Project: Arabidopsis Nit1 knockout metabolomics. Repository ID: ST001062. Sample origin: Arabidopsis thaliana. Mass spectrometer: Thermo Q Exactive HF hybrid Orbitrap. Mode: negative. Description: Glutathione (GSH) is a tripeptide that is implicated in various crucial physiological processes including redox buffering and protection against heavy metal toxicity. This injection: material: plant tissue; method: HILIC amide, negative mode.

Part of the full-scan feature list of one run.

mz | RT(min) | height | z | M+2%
149.045 | 9.96 | 5.3e5 | - | -
231.931 | 9.96 | 2.5e5 | - | -
318.998 | 9.96 | 2.7e6 | 1 | -
191.019 | 9.96 | 1.6e6 | - | -
195.050 | 9.96 | 9.0e5 | 1 | -
221.030 | 9.96 | 8.5e5 | - | -
306.998 | 9.96 | 8.1e5 | - | -
359.041 | 9.96 | 7.1e5 | - | -
305.045 | 9.96 | 6.5e5 | - | -
209.030 | 9.96 | 4.9e5 | - | -
293.019 | 9.96 | 4.9e5 | - | -
259.013 | 9.96 | 4.4e5 | - | -
147.029 | 9.96 | 3.9e5 | - | -
261.073 | 9.96 | 3.4e5 | - | -
403.012 | 9.96 | 2.8e5 | - | -
263.008 | 9.96 | 2.6e5 | - | -
135.029 | 9.96 | 2.5e5 | - | -
129.018 | 9.96 | 2.4e5 | - | -
275.041 | 9.97 | 4.7e5 | - | -
259.023 | 9.98 | 6.1e5 | - | -
517.141 | 9.98 | 2.7e5 | - | -
114.988 | 9.99 | 3.4e6 | - | -
164.934 | 9.99 | 6.9e5 | 1 | 16
100.932 | 9.99 | 3.3e5 | - | -
210.940 | 9.99 | 2.6e5 | - | -
101.023 | 9.99 | 9.0e5 | - | -
418.043 | 9.99 | 6.5e5 | 1 | -
70.997 | 9.99 | 2.7e5 | - | -
302.136 | 10.00 | 3.3e6 | 1 | 2
130.983 | 10.00 | 2.5e6 | 1 | 15
386.940 | 10.00 | 6.0e5 | - | -
324.105 | 10.00 | 5.2e5 | 1 | 15
165.939 | 10.00 | 4.1e5 | 1 | 43
284.125 | 10.00 | 3.8e5 | 1 | -
148.968 | 10.00 | 3.3e5 | - | -
131.983 | 10.00 | 3.1e5 | - | -
262.930 | 10.00 | 2.9e5 | 1 | 51
387.941 | 10.00 | 2.8e5 | - | -
279.921 | 10.00 | 2.8e5 | - | -
182.929 | 10.04 | 7.6e5 | 1 | 43
425.081 | 10.04 | 3.2e5 | 1 | -
224.908 | 10.04 | 2.4e5 | - | -
96.968 | 10.05 | 1.2e6 | - | -
213.883 | 10.06 | 3.1e5 | - | -
214.880 | 10.07 | 7.5e5 | - | -
241.899 | 10.07 | 5.8e5 | - | -
243.899 | 10.07 | 4.3e5 | - | -
187.860 | 10.07 | 3.7e5 | - | -
240.902 | 10.07 | 3.7e5 | - | -
165.040 | 10.11 | 3.4e6 | 1 | 1
611.146 | 10.11 | 1.8e6 | 1 | 10
195.050 | 10.11 | 1.6e6 | 1 | 2
191.019 | 10.11 | 8.7e5 | 1 | -
275.041 | 10.11 | 5.7e5 | 1 | -
221.030 | 10.11 | 5.6e5 | 1 | 7
209.030 | 10.11 | 5.1e5 | 1 | 11
305.045 | 10.11 | 5.0e5 | 1 | -
115.003 | 10.11 | 3.5e5 | - | -
147.029 | 10.11 | 3.5e5 | - | -
261.073 | 10.11 | 3.2e5 | - | -
149.045 | 10.11 | 3.1e5 | - | -
132.029 | 10.11 | 3.8e5 | - | -
254.015 | 10.12 | 4.1e5 | - | -
112.985 | 10.17 | 4.3e5 | - | -
101.023 | 10.21 | 9.5e5 | - | -
115.003 | 10.27 | 2.6e5 | - | -
243.899 | 10.29 | 9.0e5 | - | -
245.895 | 10.29 | 3.5e5 | - | -
178.948 | 10.34 | 3.0e5 | - | -
175.959 | 10.35 | 4.4e5 | - | -
208.936 | 10.38 | 1.5e6 | - | -
191.946 | 10.38 | 1.0e6 | - | -
304.914 | 10.38 | 8.6e5 | 1 | 1
321.904 | 10.38 | 5.6e5 | - | -
338.895 | 10.38 | 3.3e5 | - | -
197.889 | 10.38 | 2.8e5 | - | -
96.968 | 10.39 | 8.2e5 | - | -
101.023 | 10.41 | 9.0e5 | - | -
96.959 | 10.41 | 3.4e5 | - | -
91.002 | 10.42 | 1.8e6 | - | -
133.013 | 10.48 | 3.9e5 | - | -
112.985 | 10.51 | 4.1e5 | - | -
91.002 | 10.53 | 1.9e6 | - | -
213.883 | 10.53 | 4.9e5 | - | -
170.832 | 10.57 | 4.7e5 | - | -
160.841 | 10.57 | 3.5e5 | - | -
162.838 | 10.57 | 3.2e5 | - | -
168.835 | 10.57 | 3.0e5 | - | -
215.880 | 10.57 | 2.7e5 | - | -
101.023 | 10.58 | 8.7e5 | - | -
141.867 | 10.62 | 3.4e5 | - | -
96.959 | 10.62 | 2.7e5 | - | -
195.855 | 10.65 | 1.1e6 | - | -
96.968 | 10.65 | 7.8e5 | - | -
187.860 | 10.66 | 2.8e6 | - | -
189.857 | 10.66 | 1.8e6 | - | -
197.852 | 10.66 | 1.2e6 | - | -
240.902 | 10.66 | 9.1e5 | - | -
201.847 | 10.66 | 2.5e5 | - | -
133.013 | 10.68 | 5.1e5 | - | -
96.968 | 10.71 | 7.5e5 | - | -
158.978 | 10.71 | 2.9e5 | - | -
96.968 | 10.74 | 7.4e5 | - | -
96.968 | 10.78 | 7.5e5 | - | -
133.013 | 10.78 | 6.3e5 | - | -
191.855 | 10.79 | 2.8e5 | - | -
199.849 | 10.81 | 6.7e5 | - | -
132.867 | 10.93 | 2.5e5 | - | -
224.909 | 10.96 | 4.8e5 | - | -
133.013 | 10.97 | 1.0e6 | - | -
191.019 | 10.98 | 1.0e6 | - | -
96.968 | 10.99 | 6.9e5 | - | -
133.013 | 11.16 | 7.2e5 | - | -
146.938 | 11.19 | 3.7e5 | - | -
132.867 | 11.22 | 2.5e5 | - | -
222.874 | 11.28 | 4.2e5 | - | -
224.871 | 11.28 | 3.8e5 | 1 | -
133.013 | 11.32 | 6.6e5 | - | -
132.867 | 11.37 | 2.6e5 | - | -
101.023 | 11.37 | 1.0e6 | - | -
96.968 | 11.38 | 6.7e5 | - | -
146.938 | 11.45 | 4.2e5 | - | -
96.968 | 11.45 | 6.5e5 | - | -
241.904 | 11.49 | 2.4e5 | - | -
112.984 | 11.52 | 5.9e5 | - | -
103.919 | 11.52 | 2.4e5 | - | -
96.968 | 11.57 | 6.0e5 | - | -
190.928 | 11.61 | 5.2e5 | - | -
206.972 | 11.61 | 4.7e5 | - | -
103.919 | 11.65 | 3.2e5 | - | -
152.978 | 11.67 | 2.5e5 | - | -
146.938 | 11.68 | 4.6e5 | - | -
178.977 | 11.69 | 6.8e5 | - | -
154.973 | 11.69 | 3.0e5 | - | -
180.973 | 11.69 | 9.9e5 | 1 | -
170.883 | 11.69 | 4.8e5 | - | -
103.919 | 11.70 | 2.7e5 | - | -
91.002 | 11.73 | 2.0e6 | - | -
103.919 | 11.76 | 3.0e5 | - | -
101.023 | 11.77 | 9.5e5 | - | -
213.916 | 11.81 | 2.7e5 | - | -
132.867 | 11.84 | 2.7e5 | - | -
216.877 | 11.85 | 3.4e6 | - | -
195.905 | 11.85 | 2.5e6 | - | -
168.886 | 11.85 | 1.5e6 | - | -
239.904 | 11.85 | 1.3e6 | - | -
101.023 | 11.85 | 9.5e5 | - | -
212.884 | 11.85 | 7.0e5 | - | -
186.897 | 11.85 | 3.3e5 | - | -
122.893 | 11.85 | 3.3e5 | - | -
103.919 | 11.85 | 2.9e5 | - | -
132.867 | 11.86 | 2.7e5 | - | -
91.002 | 11.89 | 2.0e6 | - | -
122.893 | 11.91 | 2.7e5 | - | -
103.919 | 11.93 | 2.8e5 | - | -
132.867 | 11.95 | 2.8e5 | - | -
133.013 | 11.99 | 6.8e5 | 1 | -
103.919 | 11.99 | 2.4e5 | - | -
132.867 | 12.00 | 2.8e5 | - | -
101.023 | 12.01 | 8.5e5 | - | -
91.002 | 12.02 | 1.9e6 | - | -
103.919 | 12.07 | 2.4e5 | - | -
101.023 | 12.08 | 8.4e5 | - | -
132.867 | 12.10 | 3.1e5 | - | -
132.867 | 12.14 | 2.7e5 | - | -
96.968 | 12.20 | 4.3e5 | - | -
133.013 | 12.25 | 7.6e5 | - | -
96.968 | 12.29 | 4.1e5 | - | -
132.867 | 12.29 | 3.0e5 | - | -
133.013 | 12.31 | 7.8e5 | - | -
132.867 | 12.37 | 2.6e5 | - | -
91.002 | 12.38 | 2.0e6 | - | -
96.968 | 12.38 | 3.8e5 | - | -
96.968 | 12.48 | 3.6e5 | - | -
101.023 | 12.55 | 8.6e5 | - | -
112.984 | 12.57 | 5.8e5 | - | -
162.939 | 12.58 | 2.8e5 | - | -
96.968 | 12.59 | 3.5e5 | - | -
132.867 | 12.59 | 2.5e5 | - | -
181.947 | 12.66 | 2.4e5 | - | -
132.867 | 12.67 | 2.4e5 | - | -
162.939 | 12.69 | 3.3e5 | - | -
132.867 | 12.70 | 2.5e5 | - | -
96.968 | 12.73 | 3.2e5 | - | -
112.985 | 12.78 | 4.6e5 | - | -
133.013 | 12.80 | 8.6e5 | - | -
96.968 | 12.80 | 3.0e5 | - | -
96.968 | 12.82 | 2.9e5 | - | -
162.939 | 12.90 | 4.1e5 | - | -
96.968 | 12.94 | 2.6e5 | - | -
101.023 | 12.95 | 7.2e5 | - | -
129.975 | 13.01 | 2.4e5 | - | -
91.002 | 13.06 | 2.0e6 | - | -
101.023 | 13.06 | 7.0e5 | - | -
101.023 | 13.12 | 5.7e5 | - | -
112.984 | 13.12 | 5.7e5 | 1 | -
133.013 | 13.17 | 7.7e5 | - | -
162.939 | 13.19 | 5.1e5 | - | -
401.899 | 13.20 | 3.8e5 | - | -
243.899 | 13.26 | 1.5e6 | - | -
162.939 | 13.33 | 5.3e5 | - | -
209.949 | 13.34 | 9.8e5 | - | -
101.023 | 13.35 | 6.5e5 | - | -
245.895 | 13.38 | 5.8e5 | - | -
91.002 | 13.50 | 2.0e6 | - | -
316.921 | 13.50 | 6.3e5 | - | -
112.985 | 13.54 | 4.1e5 | - | -
133.013 | 13.56 | 6.3e5 | - | -
162.939 | 13.56 | 6.0e5 | - | -
101.023 | 13.64 | 5.1e5 | - | -
101.023 | 13.66 | 6.2e5 | - | -
231.943 | 13.67 | 1.3e6 | - | -
417.873 | 13.67 | 3.0e5 | - | -
133.013 | 13.68 | 5.3e5 | - | -
101.023 | 13.72 | 5.3e5 | - | -
91.002 | 13.75 | 2.0e6 | 1 | -
101.023 | 13.76 | 5.0e5 | - | -
162.939 | 13.80 | 7.2e5 | - | -
101.023 | 13.80 | 6.1e5 | - | -
119.946 | 13.82 | 2.4e5 | - | -
162.939 | 13.85 | 6.6e5 | - | -
91.002 | 13.89 | 1.9e6 | - | -
119.946 | 13.92 | 2.7e5 | - | -
100.932 | 13.92 | 2.5e5 | - | -
133.013 | 13.94 | 5.3e5 | - | -
119.946 | 13.95 | 2.6e5 | - | -
91.002 | 13.98 | 1.9e6 | - | -
162.939 | 13.99 | 8.2e5 | - | -
119.946 | 14.01 | 2.6e5 | - | -
101.023 | 14.04 | 4.3e5 | - | -
162.939 | 14.04 | 8.0e5 | - | -
100.932 | 14.05 | 3.2e5 | - | -
91.002 | 14.05 | 1.9e6 | - | -
133.013 | 14.07 | 4.8e5 | - | -
101.023 | 14.13 | 3.8e5 | - | -
116.927 | 14.17 | 2.4e5 | - | -
91.002 | 14.20 | 1.9e6 | - | -
162.939 | 14.20 | 8.4e5 | - | -
133.013 | 14.21 | 4.7e5 | - | -
133.013 | 14.24 | 4.2e5 | - | -
116.927 | 14.24 | 2.7e5 | - | -
100.932 | 14.25 | 5.2e5 | - | -
91.002 | 14.27 | 2.0e6 | - | -
162.939 | 14.31 | 8.0e5 | - | -
91.002 | 14.35 | 1.8e6 | - | -
116.927 | 14.36 | 3.5e5 | - | -
115.920 | 14.36 | 2.7e5 | - | -
119.946 | 14.38 | 5.2e5 | - | -
162.939 | 14.38 | 8.5e5 | - | -
101.023 | 14.38 | 5.0e5 | - | -
144.922 | 14.38 | 2.4e5 | - | -
133.013 | 14.39 | 5.2e5 | - | -
119.946 | 14.39 | 5.2e5 | - | -
116.927 | 14.43 | 3.8e5 | - | -
115.920 | 14.46 | 3.7e5 | - | -
101.023 | 14.46 | 3.4e5 | - | -
91.002 | 14.47 | 1.8e6 | - | -
162.939 | 14.47 | 7.4e5 | - | -
116.927 | 14.49 | 3.5e5 | - | -
144.922 | 14.49 | 3.1e5 | - | -
162.939 | 14.51 | 7.6e5 | - | -
116.927 | 14.51 | 3.6e5 | - | -
134.894 | 14.54 | 3.0e5 | - | -
115.920 | 14.57 | 4.4e5 | - | -
162.939 | 14.59 | 7.3e5 | - | -
121.943 | 14.59 | 2.5e5 | - | -
115.920 | 14.61 | 4.4e5 | - | -
116.927 | 14.62 | 3.8e5 | - | -
91.002 | 14.62 | 1.7e6 | - | -
115.920 | 14.66 | 5.1e5 | - | -
119.946 | 14.67 | 7.9e5 | - | -
144.922 | 14.67 | 4.3e5 | 1 | -
121.943 | 14.67 | 2.9e5 | - | -
100.932 | 14.68 | 1.3e6 | - | -
112.985 | 14.68 | 3.9e5 | - | -
133.013 | 14.70 | 4.7e5 | - | -
121.943 | 14.70 | 2.5e5 | - | -
91.002 | 14.71 | 1.8e6 | - | -
115.920 | 14.73 | 4.7e5 | - | -
144.922 | 14.74 | 4.1e5 | - | -
115.920 | 14.80 | 5.0e5 | - | -
121.943 | 14.80 | 3.0e5 | - | -
91.002 | 14.82 | 1.7e6 | - | -
119.946 | 14.82 | 9.1e5 | - | -
144.922 | 14.82 | 4.4e5 | - | -
116.927 | 14.82 | 3.7e5 | - | -
115.920 | 14.86 | 4.8e5 | - | -
119.946 | 14.90 | 9.0e5 | - | -
91.002 | 14.91 | 1.7e6 | - | -
144.922 | 14.91 | 4.6e5 | - | -
115.920 | 14.93 | 4.8e5 | - | -
91.002 | 14.94 | 1.6e6 | - | -
92.927 | 14.97 | 2.4e5 | - | -
115.920 | 14.98 | 4.8e5 | - | -
91.002 | 14.98 | 1.7e6 | - | -
